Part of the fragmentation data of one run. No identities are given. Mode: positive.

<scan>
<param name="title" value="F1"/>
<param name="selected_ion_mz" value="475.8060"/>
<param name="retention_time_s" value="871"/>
<mass_to_charge>87.0410 89.0564 133.0833 165.0851 177.1135 233.1927 254.1439 277.2179 408.7474 409.2490 411.2329 411.7296 420.7953 432.2783 434.2581 444.3327 449.2889 450.2985 451.3120 453.7910 456.2759 459.2768 460.2859 464.8150 465.3161 467.2935 467.7926 468.3028 472.7618 473.3298 475.8070</mass_to_charge>
<height>20 49 53 18 29 20 32 30 36 23 80 45 21 20 26 51 92 26 20 39 31 38 26 70 67 69 35 27 17 58 100</height>
</scan>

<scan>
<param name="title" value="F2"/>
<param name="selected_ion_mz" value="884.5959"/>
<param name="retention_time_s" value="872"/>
<mass_to_charge>93.0646 121.0663 133.0837 147.0778 149.0816 177.1095 195.0939 199.0838 209.1137 216.9196 220.9477 226.9479 233.1907 264.8536 277.2155 288.9418 311.3021 317.8783 318.8338 375.1974 403.2326 463.2522 625.3952 626.3773 649.3110 713.4523 714.4600 725.0133 744.3281 757.4716 818.4532 867.5455 867.6104 876.8579 882.5713 884.5966</mass_to_charge>
<height>3 7 18 11 4 5 4 4 3 5 5 3 19 4 24 3 3 5 5 5 4 3 4 3 3 6 4 4 4 6 4 4 5 4 4 100</height>
</scan>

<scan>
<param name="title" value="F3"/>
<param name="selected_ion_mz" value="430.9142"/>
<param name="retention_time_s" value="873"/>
<mass_to_charge>89.0591 90.9497 90.9708 133.0759 158.9628 193.1969 226.9502 227.9351 271.1537 287.1166 294.9097 294.9391 298.9935 304.1951 310.1991 311.1943 317.1917 321.1309 361.2010 362.9331 367.0444 368.1982 371.3319 395.2270 408.1994 412.2787 414.0537 415.2512 416.2656 428.2275 428.3093 428.3445</mass_to_charge>
<height>7 10 29 22 35 7 100 9 10 8 5 10 5 9 7 6 11 6 6 18 10 9 6 12 9 7 5 21 7 14 9 5</height>
</scan>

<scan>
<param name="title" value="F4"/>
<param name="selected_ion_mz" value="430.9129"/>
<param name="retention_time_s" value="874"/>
<mass_to_charge>89.0529 90.9730 102.0595 133.0823 157.0850 158.9395 158.9652 177.1049 178.1053 226.9509 227.9505 228.9513 236.1335 271.1447 277.2146 299.1600 320.8657 362.9235 367.2031 411.4531 415.2559 416.2379 416.2647 417.2752 420.7901 428.2262 428.3076 428.7328</mass_to_charge>
<height>5 26 3 24 5 4 28 10 4 100 6 4 5 3 5 6 4 8 24 4 45 10 9 7 5 25 5 5</height>
</scan>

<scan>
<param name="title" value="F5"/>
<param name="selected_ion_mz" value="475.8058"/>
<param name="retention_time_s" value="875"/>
<mass_to_charge>89.0565 113.1259 121.0617 131.0520 133.0826 135.0791 147.0856 158.9626 159.1150 179.1205 188.0998 233.1998 243.1514 276.1596 277.2142 327.2060 368.2715 391.2033 400.2517 407.2003 408.7545 409.2587 409.7404 411.2269 414.9268 459.2789 464.8272 465.3150 467.2928 467.7823 472.7602 473.2002 473.3398 473.7608 473.8309 475.8044</mass_to_charge>
<height>100 42 44 23 52 20 22 15 18 18 16 18 17 16 16 16 16 16 15 17 28 30 21 37 16 19 46 45 72 22 57 19 20 22 22 56</height>
</scan>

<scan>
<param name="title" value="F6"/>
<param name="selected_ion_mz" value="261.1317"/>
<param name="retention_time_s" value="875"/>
<mass_to_charge>197.1500 259.1658 261.1322</mass_to_charge>
<height>5 4 100</height>
</scan>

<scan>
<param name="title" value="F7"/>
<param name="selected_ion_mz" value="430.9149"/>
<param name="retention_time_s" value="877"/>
<mass_to_charge>90.9730 93.0669 118.0721 144.0752 158.9600 177.1120 178.1088 226.9493 271.1525 362.9381 397.2394 415.2531 417.2585 420.2680 421.7929 424.7679 428.3002</mass_to_charge>
<height>32 16 5 13 32 9 11 100 8 7 11 30 9 7 14 8 13</height>
</scan>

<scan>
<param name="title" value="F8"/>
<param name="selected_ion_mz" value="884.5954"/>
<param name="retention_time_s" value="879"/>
<mass_to_charge>87.0394 88.0367 89.0584 113.1279 121.0613 133.0834 135.0720 161.1139 163.1115 166.0974 177.1068 183.0882 188.0661 213.1154 216.9279 226.9526 233.1859 242.9146 259.2065 277.2165 278.2224 362.7994 375.1942 386.8487 416.9034 459.8229 500.8418 512.8721 636.6943 684.7181 715.4189 722.7594 867.5795 868.5828 869.5639 884.5977</mass_to_charge>
<height>11 5 15 5 14 11 9 4 4 5 5 4 5 8 6 5 13 7 10 31 8 6 8 5 6 5 5 4 4 5 6 5 9 6 4 100</height>
</scan>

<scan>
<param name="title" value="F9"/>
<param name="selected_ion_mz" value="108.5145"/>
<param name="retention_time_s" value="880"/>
<mass_to_charge>87.0011 96.0086 97.0071 98.0107</mass_to_charge>
<height>65 42 50 100</height>
</scan>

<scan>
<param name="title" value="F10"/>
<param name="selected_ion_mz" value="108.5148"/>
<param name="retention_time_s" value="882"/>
<mass_to_charge>86.0026 86.9989 88.0010 96.0052 97.0050 98.0198</mass_to_charge>
<height>20 59 26 100 28 41</height>
</scan>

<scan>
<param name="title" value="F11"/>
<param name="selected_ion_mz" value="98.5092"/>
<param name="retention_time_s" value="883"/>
<mass_to_charge>86.0050 87.0007 96.0062 97.0056</mass_to_charge>
<height>18 46 100 15</height>
</scan>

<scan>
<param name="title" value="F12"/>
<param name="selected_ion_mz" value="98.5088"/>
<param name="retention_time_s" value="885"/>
<mass_to_charge>87.0007 87.9958 90.9456 95.0088 96.0056 97.0070</mass_to_charge>
<height>100 9 7 14 96 24</height>
</scan>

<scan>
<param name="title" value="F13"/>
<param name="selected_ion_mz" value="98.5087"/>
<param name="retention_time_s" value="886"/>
<mass_to_charge>86.0011 87.0001 88.9983 96.0067 96.0568 97.0068</mass_to_charge>
<height>13 59 6 100 4 6</height>
</scan>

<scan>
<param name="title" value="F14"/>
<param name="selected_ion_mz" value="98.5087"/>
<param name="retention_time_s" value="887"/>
<mass_to_charge>77.9886 87.0008 90.9469 96.0045 97.0065</mass_to_charge>
<height>16 100 19 67 34</height>
</scan>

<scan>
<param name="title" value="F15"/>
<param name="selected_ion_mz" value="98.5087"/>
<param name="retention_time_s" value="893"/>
<mass_to_charge>76.9943 77.9955 86.0006 86.1182 87.0002 87.0472 87.0669 87.1206 90.9473 95.0078 96.0059 96.0533 97.0042</mass_to_charge>
<height>4 10 8 5 86 2 2 2 5 9 100 3 4</height>
</scan>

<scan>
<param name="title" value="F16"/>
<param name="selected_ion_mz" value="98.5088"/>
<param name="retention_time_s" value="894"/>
<mass_to_charge>77.9912 86.0030 87.0010 88.0171 90.9454 91.9466 96.0059 97.0067</mass_to_charge>
<height>5 5 100 4 12 4 91 9</height>
</scan>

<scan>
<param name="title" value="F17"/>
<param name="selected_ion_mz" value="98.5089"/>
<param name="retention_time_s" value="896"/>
<mass_to_charge>83.9882 86.0035 87.0004 88.0029 90.9449 95.0079 96.0059 96.0473 97.0035</mass_to_charge>
<height>4 19 100 7 14 21 77 3 10</height>
</scan>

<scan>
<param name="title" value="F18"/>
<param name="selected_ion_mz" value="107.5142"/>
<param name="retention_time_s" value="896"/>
<mass_to_charge>75.0057 86.0021 89.9355</mass_to_charge>
<height>50 100 38</height>
</scan>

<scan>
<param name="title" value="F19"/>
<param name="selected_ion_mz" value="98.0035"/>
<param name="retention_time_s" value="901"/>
<mass_to_charge>81.9325 86.0024 87.0018 90.9436 95.0016 96.0021 98.0048</mass_to_charge>
<height>3 5 100 9 5 13 22</height>
</scan>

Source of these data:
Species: Citrus sinensis
Mass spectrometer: maXis 4G
Sample: material: leaf; extract: ethanol (100%)
Title: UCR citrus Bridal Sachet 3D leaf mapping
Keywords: citrus, orange, HLB, greening, leaf
Accession: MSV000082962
